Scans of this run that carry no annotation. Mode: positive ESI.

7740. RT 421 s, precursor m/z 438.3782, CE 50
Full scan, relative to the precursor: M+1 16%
{"MZ": [60.0272, 88.2463, 94.9123, 148.8651],
 "rel_int": [837, 727, 854, 999]}

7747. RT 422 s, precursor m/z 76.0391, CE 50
{"MZ": [59.0677, 76.0394],
 "rel_int": [999, 628]}

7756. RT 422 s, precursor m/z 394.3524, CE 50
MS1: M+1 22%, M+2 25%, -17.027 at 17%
{"MZ": [57.9246, 72.1005, 92.0770, 189.8025, 258.9988, 270.8310, 279.1052, 294.7719, 347.3773, 367.3406],
 "rel_int": [839, 928, 839, 869, 999, 906, 979, 834, 887, 908]}

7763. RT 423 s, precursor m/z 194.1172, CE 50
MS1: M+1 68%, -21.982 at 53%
{"MZ": [58.0651, 70.0652, 88.0756, 107.0494, 114.0917, 132.1013, 135.0441, 150.1128, 194.1172],
 "rel_int": [286, 214, 76, 238, 77, 157, 999, 193, 573]}

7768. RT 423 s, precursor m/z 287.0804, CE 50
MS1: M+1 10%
{"MZ": [53.4174, 70.0650, 70.8304, 97.0049, 127.4168, 130.2225, 150.7975, 177.0678],
 "rel_int": [343, 538, 355, 523, 354, 374, 389, 999]}

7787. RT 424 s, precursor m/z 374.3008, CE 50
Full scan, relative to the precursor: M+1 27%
{"MZ": [53.3177, 56.0517, 56.4584, 92.4095, 108.7542, 264.2367, 339.3351],
 "rel_int": [979, 809, 837, 999, 762, 825, 868]}

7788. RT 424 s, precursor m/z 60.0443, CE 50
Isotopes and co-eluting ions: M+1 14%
{"MZ": [42.0338, 43.0178, 60.0443],
 "rel_int": [31, 387, 999]}

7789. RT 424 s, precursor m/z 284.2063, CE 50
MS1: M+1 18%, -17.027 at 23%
{"MZ": [64.3135, 141.7070],
 "rel_int": [999, 976]}

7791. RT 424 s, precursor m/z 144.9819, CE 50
{"MZ": [58.0652, 62.9291, 74.9963, 92.1079, 103.9555, 121.9664, 144.9826],
 "rel_int": [328, 691, 207, 207, 286, 999, 256]}

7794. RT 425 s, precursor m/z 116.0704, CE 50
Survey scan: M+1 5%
{"MZ": [70.0651, 116.0705],
 "rel_int": [999, 361]}

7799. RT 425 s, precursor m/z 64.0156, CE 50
{"MZ": [45.7167],
 "rel_int": [999]}

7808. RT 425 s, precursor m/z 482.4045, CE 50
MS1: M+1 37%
{"MZ": [89.0600, 97.0313, 183.0157, 436.9022],
 "rel_int": [999, 628, 742, 595]}

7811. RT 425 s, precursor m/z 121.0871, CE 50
{"MZ": [74.0785, 121.0873],
 "rel_int": [999, 357]}

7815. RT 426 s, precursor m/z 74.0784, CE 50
{"MZ": [46.0651, 57.0697, 74.0785],
 "rel_int": [443, 19, 999]}

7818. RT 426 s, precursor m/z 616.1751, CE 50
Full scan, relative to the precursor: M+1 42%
{"MZ": [116.0210, 338.7874, 468.1004, 482.1132, 483.1259, 497.1414, 498.1493, 557.1617, 616.1749],
 "rel_int": [60, 54, 68, 71, 202, 416, 792, 791, 999]}

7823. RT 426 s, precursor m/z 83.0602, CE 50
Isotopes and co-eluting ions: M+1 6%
{"MZ": [42.0338, 83.0602],
 "rel_int": [999, 216]}

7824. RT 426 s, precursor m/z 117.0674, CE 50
{"MZ": [70.0651, 71.0684],
 "rel_int": [276, 999]}

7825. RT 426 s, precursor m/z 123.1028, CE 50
{"MZ": [59.0676, 74.0785, 76.0941, 80.0495],
 "rel_int": [108, 493, 999, 329]}

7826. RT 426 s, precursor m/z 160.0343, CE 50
{"MZ": [58.0652, 73.9920, 88.0755, 160.0348],
 "rel_int": [287, 149, 999, 345]}

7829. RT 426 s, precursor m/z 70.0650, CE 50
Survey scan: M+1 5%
{"MZ": [43.0540, 70.0651],
 "rel_int": [5, 999]}

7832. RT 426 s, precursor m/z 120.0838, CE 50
{"MZ": [73.0751, 74.0785, 120.0840],
 "rel_int": [999, 993, 498]}

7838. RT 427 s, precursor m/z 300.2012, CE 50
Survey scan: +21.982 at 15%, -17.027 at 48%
{"MZ": [50.3920, 50.5793, 56.1122, 61.3783, 157.9472, 181.8150],
 "rel_int": [967, 893, 999, 902, 958, 934]}

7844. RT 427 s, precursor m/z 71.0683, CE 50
{"MZ": [41.6574, 41.8337, 46.1645, 71.0683],
 "rel_int": [77, 72, 75, 999]}

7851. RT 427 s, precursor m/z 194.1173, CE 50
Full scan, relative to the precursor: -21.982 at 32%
{"MZ": [58.0651, 107.0491, 135.0438, 165.1301, 194.1177],
 "rel_int": [352, 217, 999, 93, 520]}

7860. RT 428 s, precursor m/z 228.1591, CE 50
{"MZ": [72.9002, 79.8837, 117.8452, 146.1407, 168.1383, 228.1595],
 "rel_int": [200, 195, 213, 179, 455, 999]}

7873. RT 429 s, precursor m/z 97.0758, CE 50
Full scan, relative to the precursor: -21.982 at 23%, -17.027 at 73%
{"MZ": [74.6579, 97.0760],
 "rel_int": [114, 999]}

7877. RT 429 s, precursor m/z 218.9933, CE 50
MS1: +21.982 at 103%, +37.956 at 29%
{"MZ": [66.9223, 122.1377, 191.9214],
 "rel_int": [999, 947, 925]}

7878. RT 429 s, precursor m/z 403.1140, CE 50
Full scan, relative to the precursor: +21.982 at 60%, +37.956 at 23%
{"MZ": [116.0904, 130.8493, 150.8979, 185.0701, 274.2867],
 "rel_int": [978, 838, 912, 896, 999]}

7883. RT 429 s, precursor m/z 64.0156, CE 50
{"MZ": [44.6583, 44.6758, 53.6176, 59.8436],
 "rel_int": [984, 999, 913, 950]}

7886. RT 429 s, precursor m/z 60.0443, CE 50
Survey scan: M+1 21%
{"MZ": [42.0338, 43.0178, 60.0443],
 "rel_int": [25, 377, 999]}

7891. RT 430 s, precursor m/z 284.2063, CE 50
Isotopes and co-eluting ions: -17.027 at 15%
{"MZ": [96.2105, 102.8156, 148.3430, 177.6473],
 "rel_int": [751, 999, 949, 823]}

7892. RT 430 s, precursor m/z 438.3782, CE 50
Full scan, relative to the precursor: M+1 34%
{"MZ": [83.0031, 89.0601, 140.8143, 267.9776],
 "rel_int": [684, 999, 680, 605]}

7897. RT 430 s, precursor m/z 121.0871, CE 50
{"MZ": [74.0785, 121.0873],
 "rel_int": [999, 336]}

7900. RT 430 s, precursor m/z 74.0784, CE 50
{"MZ": [46.0651, 57.0699],
 "rel_int": [999, 60]}

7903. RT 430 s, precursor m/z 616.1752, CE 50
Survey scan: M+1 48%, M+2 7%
{"MZ": [80.1012, 83.8732, 92.0939, 97.1194, 483.1274, 497.1411, 498.1487, 557.1620, 616.1765],
 "rel_int": [66, 70, 74, 61, 151, 411, 714, 694, 999]}

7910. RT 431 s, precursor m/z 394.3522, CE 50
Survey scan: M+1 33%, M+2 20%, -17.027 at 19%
{"MZ": [64.1126, 94.4530, 110.0526, 119.7279, 125.2488, 148.7922, 149.5136, 224.0299, 344.7893],
 "rel_int": [806, 957, 833, 899, 791, 899, 825, 999, 893]}

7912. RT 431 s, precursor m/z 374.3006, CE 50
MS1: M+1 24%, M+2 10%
{"MZ": [63.3671, 79.6859, 161.5634, 318.7157],
 "rel_int": [876, 947, 999, 839]}

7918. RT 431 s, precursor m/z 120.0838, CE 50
{"MZ": [41.0412, 73.0750, 74.0785, 80.0220, 86.8626, 91.9602, 120.0835],
 "rel_int": [131, 999, 840, 115, 119, 149, 393]}

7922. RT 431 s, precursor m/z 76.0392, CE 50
{"MZ": [63.0812, 76.0391],
 "rel_int": [903, 999]}

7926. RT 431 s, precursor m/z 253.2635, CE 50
{"MZ": [107.7851, 157.3841, 213.5415, 253.2650],
 "rel_int": [295, 284, 311, 999]}

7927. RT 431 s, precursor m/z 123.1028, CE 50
{"MZ": [59.0677, 76.0940, 80.0498],
 "rel_int": [176, 999, 361]}

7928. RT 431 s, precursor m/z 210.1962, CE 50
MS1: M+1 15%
{"MZ": [51.4858, 52.4948, 117.0457, 194.9835, 207.5823],
 "rel_int": [999, 936, 850, 997, 889]}

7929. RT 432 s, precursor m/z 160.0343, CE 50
{"MZ": [71.4898, 88.0758, 113.9010],
 "rel_int": [384, 999, 405]}

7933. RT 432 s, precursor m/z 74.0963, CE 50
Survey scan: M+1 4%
{"MZ": [46.0650, 74.0963],
 "rel_int": [112, 999]}

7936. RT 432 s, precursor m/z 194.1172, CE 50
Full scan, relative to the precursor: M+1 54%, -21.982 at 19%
{"MZ": [58.0650, 107.0492, 135.0440, 194.1174],
 "rel_int": [309, 268, 999, 451]}

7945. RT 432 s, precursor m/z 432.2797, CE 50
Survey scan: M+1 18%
{"MZ": [61.9378, 69.6518, 70.1674, 94.5222, 100.6233, 348.4906],
 "rel_int": [844, 854, 892, 875, 979, 999]}

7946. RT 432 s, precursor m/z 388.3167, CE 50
{"MZ": [89.0593, 125.0374, 135.9621, 168.9995, 237.7925, 368.9081],
 "rel_int": [999, 704, 630, 756, 749, 732]}

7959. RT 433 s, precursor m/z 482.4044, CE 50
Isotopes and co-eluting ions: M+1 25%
{"MZ": [84.9433, 89.0597, 102.9406, 177.1542],
 "rel_int": [589, 999, 526, 728]}

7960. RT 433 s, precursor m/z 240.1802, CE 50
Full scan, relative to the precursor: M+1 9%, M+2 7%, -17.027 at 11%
{"MZ": [54.3021, 56.8377, 67.1419, 97.3810, 115.8614, 144.7235, 211.9959, 232.9598],
 "rel_int": [876, 777, 999, 899, 898, 873, 767, 832]}

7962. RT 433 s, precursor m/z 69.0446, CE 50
{"MZ": [64.4426, 69.0446],
 "rel_int": [120, 999]}

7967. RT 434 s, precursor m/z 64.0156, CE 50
{"MZ": [45.4242, 50.8663, 55.1432],
 "rel_int": [999, 911, 830]}

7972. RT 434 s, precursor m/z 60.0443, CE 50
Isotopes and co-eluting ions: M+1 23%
{"MZ": [42.0338, 43.0178, 60.0443],
 "rel_int": [29, 353, 999]}

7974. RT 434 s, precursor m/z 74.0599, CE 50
{"MZ": [46.0651, 74.0599],
 "rel_int": [999, 50]}

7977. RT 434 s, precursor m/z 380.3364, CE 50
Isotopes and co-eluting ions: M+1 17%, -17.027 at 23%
{"MZ": [68.2972, 83.9508, 94.4861, 100.2089, 251.9766, 272.3815],
 "rel_int": [999, 839, 829, 992, 825, 888]}

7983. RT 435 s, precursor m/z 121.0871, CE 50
{"MZ": [74.0785, 121.0872],
 "rel_int": [999, 273]}

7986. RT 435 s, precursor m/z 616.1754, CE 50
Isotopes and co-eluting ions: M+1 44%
{"MZ": [434.4111, 482.1174, 483.1298, 497.1403, 498.1487, 557.1607, 616.1766],
 "rel_int": [85, 101, 134, 419, 801, 669, 999]}

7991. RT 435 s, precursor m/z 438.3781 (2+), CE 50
{"MZ": [447.0156, 489.8402],
 "rel_int": [999, 926]}

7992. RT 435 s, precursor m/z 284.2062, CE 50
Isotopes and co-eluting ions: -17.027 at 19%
{"MZ": [53.5459, 80.1716, 106.3525],
 "rel_int": [827, 790, 999]}

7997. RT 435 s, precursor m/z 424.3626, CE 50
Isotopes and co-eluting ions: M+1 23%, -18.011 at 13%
{"MZ": [53.4648, 89.0599, 192.7741],
 "rel_int": [747, 999, 776]}

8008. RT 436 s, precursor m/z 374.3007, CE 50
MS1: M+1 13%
{"MZ": [50.3718, 65.7200, 86.1888, 102.6015, 148.4616, 168.7479, 231.7425],
 "rel_int": [752, 844, 999, 956, 917, 986, 929]}

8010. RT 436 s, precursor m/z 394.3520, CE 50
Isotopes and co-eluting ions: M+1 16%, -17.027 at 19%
{"MZ": [95.9079, 119.0751, 137.9934, 194.8473, 196.8555],
 "rel_int": [803, 847, 999, 919, 922]}

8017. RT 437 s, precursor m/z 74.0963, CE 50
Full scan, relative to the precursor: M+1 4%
{"MZ": [46.0650, 74.0963],
 "rel_int": [127, 999]}

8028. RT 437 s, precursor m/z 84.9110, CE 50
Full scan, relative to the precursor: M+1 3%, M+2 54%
{"MZ": [48.3069, 55.4671, 59.7091, 62.6757, 84.9110],
 "rel_int": [23, 22, 21, 23, 999]}

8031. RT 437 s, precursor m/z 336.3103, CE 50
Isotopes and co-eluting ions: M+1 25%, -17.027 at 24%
{"MZ": [56.0222, 59.0565, 62.5914, 140.4468],
 "rel_int": [830, 999, 900, 827]}

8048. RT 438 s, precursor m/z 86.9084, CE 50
{"MZ": [40.1432, 43.3613, 57.9705, 66.6556, 86.9084],
 "rel_int": [28, 30, 26, 28, 999]}

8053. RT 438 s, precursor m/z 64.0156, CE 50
{"MZ": [51.4831],
 "rel_int": [999]}

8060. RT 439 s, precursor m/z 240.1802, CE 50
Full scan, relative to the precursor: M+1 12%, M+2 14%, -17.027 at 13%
{"MZ": [69.9611, 70.5545, 79.1580, 94.7527, 108.5849, 140.2890, 151.4904, 163.0525, 210.3739],
 "rel_int": [982, 866, 977, 999, 867, 838, 931, 961, 971]}

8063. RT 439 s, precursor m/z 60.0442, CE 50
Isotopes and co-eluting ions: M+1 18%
{"MZ": [42.0336, 43.0178, 60.0443],
 "rel_int": [16, 398, 999]}

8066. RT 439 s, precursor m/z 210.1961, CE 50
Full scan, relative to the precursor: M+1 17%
{"MZ": [47.0138, 125.8752, 181.2103, 192.2118],
 "rel_int": [881, 863, 999, 865]}

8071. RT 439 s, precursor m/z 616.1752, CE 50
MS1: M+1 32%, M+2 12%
{"MZ": [497.1421, 498.1489, 557.1627, 616.1764],
 "rel_int": [393, 759, 807, 999]}

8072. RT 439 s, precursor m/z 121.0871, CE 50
{"MZ": [54.9879, 56.7123, 74.0785, 105.4421, 121.0866],
 "rel_int": [60, 56, 999, 68, 288]}

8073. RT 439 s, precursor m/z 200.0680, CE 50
{"MZ": [302.1464, 531.7437],
 "rel_int": [999, 982]}

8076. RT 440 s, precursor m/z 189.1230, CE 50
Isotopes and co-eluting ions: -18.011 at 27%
{"MZ": [51.6756, 52.7375, 71.8262, 88.1069, 98.2423, 130.0499],
 "rel_int": [352, 346, 302, 332, 316, 999]}

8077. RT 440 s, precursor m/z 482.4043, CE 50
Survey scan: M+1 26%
{"MZ": [78.9167, 295.9503, 345.2377, 394.7869],
 "rel_int": [839, 955, 999, 857]}

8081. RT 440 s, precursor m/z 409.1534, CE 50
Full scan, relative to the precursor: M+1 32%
{"MZ": [52.1606, 76.7460, 94.7780, 128.2336, 133.4305, 248.8047],
 "rel_int": [959, 952, 999, 826, 850, 823]}

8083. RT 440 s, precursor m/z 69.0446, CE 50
{"MZ": [55.6620, 69.0447],
 "rel_int": [113, 999]}

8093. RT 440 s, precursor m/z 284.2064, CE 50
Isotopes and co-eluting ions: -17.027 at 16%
{"MZ": [59.3570, 62.8856, 69.6730, 70.7468, 76.4585, 105.6740, 151.8160, 194.6595, 228.6388],
 "rel_int": [820, 926, 869, 922, 871, 899, 856, 999, 845]}

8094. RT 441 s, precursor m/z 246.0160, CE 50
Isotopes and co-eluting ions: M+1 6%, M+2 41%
{"MZ": [83.0981, 84.9112, 167.1674],
 "rel_int": [78, 999, 79]}

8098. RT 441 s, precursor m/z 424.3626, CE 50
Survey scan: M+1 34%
{"MZ": [58.7341, 61.7914, 73.6353, 96.9393, 127.3596, 154.2701, 291.8576],
 "rel_int": [999, 888, 869, 828, 940, 810, 907]}

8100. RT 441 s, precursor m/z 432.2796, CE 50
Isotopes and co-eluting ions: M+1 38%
{"MZ": [51.1667, 57.9957, 80.6817, 85.5607, 156.1705, 265.0071],
 "rel_int": [934, 999, 890, 848, 895, 968]}

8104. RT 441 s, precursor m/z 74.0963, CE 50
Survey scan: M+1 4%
{"MZ": [46.0651, 74.0964],
 "rel_int": [116, 999]}

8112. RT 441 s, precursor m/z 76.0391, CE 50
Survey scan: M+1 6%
{"MZ": [59.0676, 76.0394],
 "rel_int": [588, 999]}

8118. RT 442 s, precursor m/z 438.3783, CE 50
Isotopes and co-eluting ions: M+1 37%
{"MZ": [52.0351, 58.3855, 82.2106, 84.4360, 156.6133, 199.8139, 362.1261],
 "rel_int": [894, 990, 806, 812, 888, 951, 999]}

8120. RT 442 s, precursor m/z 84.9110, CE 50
{"MZ": [84.9111, 84.9327],
 "rel_int": [999, 6]}

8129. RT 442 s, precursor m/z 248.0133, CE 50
{"MZ": [81.6400, 86.9084],
 "rel_int": [154, 999]}

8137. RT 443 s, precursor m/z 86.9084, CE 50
{"MZ": [86.9085],
 "rel_int": [999]}

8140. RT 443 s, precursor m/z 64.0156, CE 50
{"MZ": [43.6429, 44.2550, 52.5219],
 "rel_int": [980, 913, 999]}

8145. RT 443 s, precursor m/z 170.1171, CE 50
{"MZ": [48.9523, 170.1169],
 "rel_int": [181, 999]}

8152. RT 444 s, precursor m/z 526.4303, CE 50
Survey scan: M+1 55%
{"MZ": [58.4409, 58.4449, 74.5315, 89.0601, 94.8665, 107.7813, 213.6676, 266.6759],
 "rel_int": [867, 859, 999, 882, 963, 971, 850, 843]}

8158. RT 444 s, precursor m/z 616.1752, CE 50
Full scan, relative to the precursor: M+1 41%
{"MZ": [483.1337, 497.1438, 498.1489, 557.1606, 616.1767],
 "rel_int": [131, 572, 827, 783, 999]}

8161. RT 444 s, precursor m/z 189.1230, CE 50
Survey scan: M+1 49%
{"MZ": [42.7903, 60.0808, 130.0500, 131.5947],
 "rel_int": [425, 761, 999, 308]}

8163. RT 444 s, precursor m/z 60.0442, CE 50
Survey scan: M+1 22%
{"MZ": [42.0336, 43.0178, 60.0443],
 "rel_int": [18, 356, 999]}

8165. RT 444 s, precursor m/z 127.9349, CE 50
{"MZ": [82.0651, 86.9086],
 "rel_int": [259, 999]}

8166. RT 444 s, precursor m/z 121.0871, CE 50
{"MZ": [73.6747, 74.0784, 80.2871, 121.0875],
 "rel_int": [103, 999, 100, 206]}

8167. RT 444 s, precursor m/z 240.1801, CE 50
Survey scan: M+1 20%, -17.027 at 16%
{"MZ": [61.1951, 103.9013, 174.4487, 178.5629, 183.9163],
 "rel_int": [889, 999, 781, 749, 770]}

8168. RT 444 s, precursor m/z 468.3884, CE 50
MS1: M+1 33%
{"MZ": [126.8851, 155.1408, 172.8134, 283.3507, 357.2816, 393.4821],
 "rel_int": [801, 877, 968, 999, 897, 963]}

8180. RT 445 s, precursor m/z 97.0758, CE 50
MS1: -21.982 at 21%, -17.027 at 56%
{"MZ": [77.8132, 97.0759],
 "rel_int": [91, 999]}

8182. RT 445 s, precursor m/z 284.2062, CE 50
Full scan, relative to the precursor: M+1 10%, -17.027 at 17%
{"MZ": [150.3022, 268.7690],
 "rel_int": [999, 935]}

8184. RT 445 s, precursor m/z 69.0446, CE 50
{"MZ": [41.0127, 43.9431, 47.3509, 69.0446],
 "rel_int": [99, 93, 103, 999]}

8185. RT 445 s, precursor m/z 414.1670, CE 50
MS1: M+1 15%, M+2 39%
{"MZ": [58.1350, 69.1349, 84.9113, 87.2983, 91.5488, 133.2493, 144.6795, 231.9993, 288.1986],
 "rel_int": [225, 235, 999, 239, 213, 212, 221, 299, 249]}

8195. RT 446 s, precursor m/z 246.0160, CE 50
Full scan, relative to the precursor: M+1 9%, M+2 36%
{"MZ": [84.9111, 229.0817],
 "rel_int": [999, 48]}

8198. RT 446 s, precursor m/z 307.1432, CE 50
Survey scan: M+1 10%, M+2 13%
{"MZ": [66.4264, 66.9007, 77.4796, 79.1232, 87.3195, 91.5657, 92.8326, 255.9904],
 "rel_int": [830, 992, 855, 999, 923, 827, 802, 859]}

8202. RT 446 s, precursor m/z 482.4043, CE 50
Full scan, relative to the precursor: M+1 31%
{"MZ": [62.1742, 66.4057, 89.0599, 94.8437, 127.9913, 142.7657, 166.5009, 268.4183, 291.3856, 307.0287],
 "rel_int": [854, 866, 999, 851, 820, 864, 831, 901, 784, 825]}

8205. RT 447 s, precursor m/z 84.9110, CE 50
{"MZ": [84.9111, 84.9327],
 "rel_int": [999, 6]}

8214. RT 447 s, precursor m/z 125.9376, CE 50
{"MZ": [44.5002, 48.7232, 69.7215, 80.9720, 84.4284, 84.9111, 108.0448],
 "rel_int": [157, 151, 141, 125, 133, 999, 255]}

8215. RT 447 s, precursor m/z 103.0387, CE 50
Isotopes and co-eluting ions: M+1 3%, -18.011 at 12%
{"MZ": [43.0179, 57.0335, 58.0651, 85.0283, 86.0966, 98.0609, 103.0390],
 "rel_int": [538, 551, 545, 736, 790, 447, 999]}

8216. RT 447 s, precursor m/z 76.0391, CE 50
{"MZ": [54.0332, 76.0393],
 "rel_int": [717, 999]}

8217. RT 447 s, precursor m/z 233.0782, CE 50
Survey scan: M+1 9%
{"MZ": [52.1122, 58.7182, 66.3166, 104.3434, 127.4048, 221.9751],
 "rel_int": [999, 807, 798, 901, 825, 972]}

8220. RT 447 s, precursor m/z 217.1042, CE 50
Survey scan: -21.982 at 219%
{"MZ": [77.1023, 115.8991, 167.1023, 167.9347, 171.8887, 190.7727],
 "rel_int": [881, 930, 881, 907, 965, 999]}

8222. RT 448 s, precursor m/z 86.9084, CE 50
{"MZ": [86.9085],
 "rel_int": [999]}

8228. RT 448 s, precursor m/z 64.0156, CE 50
{"MZ": [50.4650, 54.3614, 59.3164],
 "rel_int": [999, 903, 887]}

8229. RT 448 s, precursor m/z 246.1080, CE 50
{"MZ": [84.9111],
 "rel_int": [999]}

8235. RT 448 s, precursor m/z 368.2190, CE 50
{"MZ": [51.0288, 105.0241, 118.0672, 246.8416, 329.8831],
 "rel_int": [905, 902, 987, 999, 986]}

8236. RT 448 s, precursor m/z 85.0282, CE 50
{"MZ": [84.9111],
 "rel_int": [999]}

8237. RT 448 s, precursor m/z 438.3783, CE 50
{"MZ": [90.2672, 147.2774, 285.1335],
 "rel_int": [859, 821, 999]}

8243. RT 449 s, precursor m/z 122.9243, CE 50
{"MZ": [76.0942, 80.0494, 95.0490],
 "rel_int": [999, 328, 307]}

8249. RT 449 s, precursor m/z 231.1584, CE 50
{"MZ": [69.0104, 70.0652, 71.0685, 143.0896, 231.1606],
 "rel_int": [107, 338, 167, 205, 999]}

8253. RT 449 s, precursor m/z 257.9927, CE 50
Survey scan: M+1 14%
{"MZ": [58.4133, 62.3578, 96.2059, 100.1589, 104.7129, 116.4691, 193.4949, 252.2498],
 "rel_int": [844, 888, 970, 851, 972, 999, 867, 949]}

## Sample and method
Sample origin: Homo sapiens (uninfected)
Acquired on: Thermo Orbitrap Exploris 240
This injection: material: red blood cells; health: uninfected; time: 8 h; dose: 41 µM; chromatography: HILIC; Atlantis Premier BEH Z-HILIC (100 x 2.1mm, 1.7um)
Study: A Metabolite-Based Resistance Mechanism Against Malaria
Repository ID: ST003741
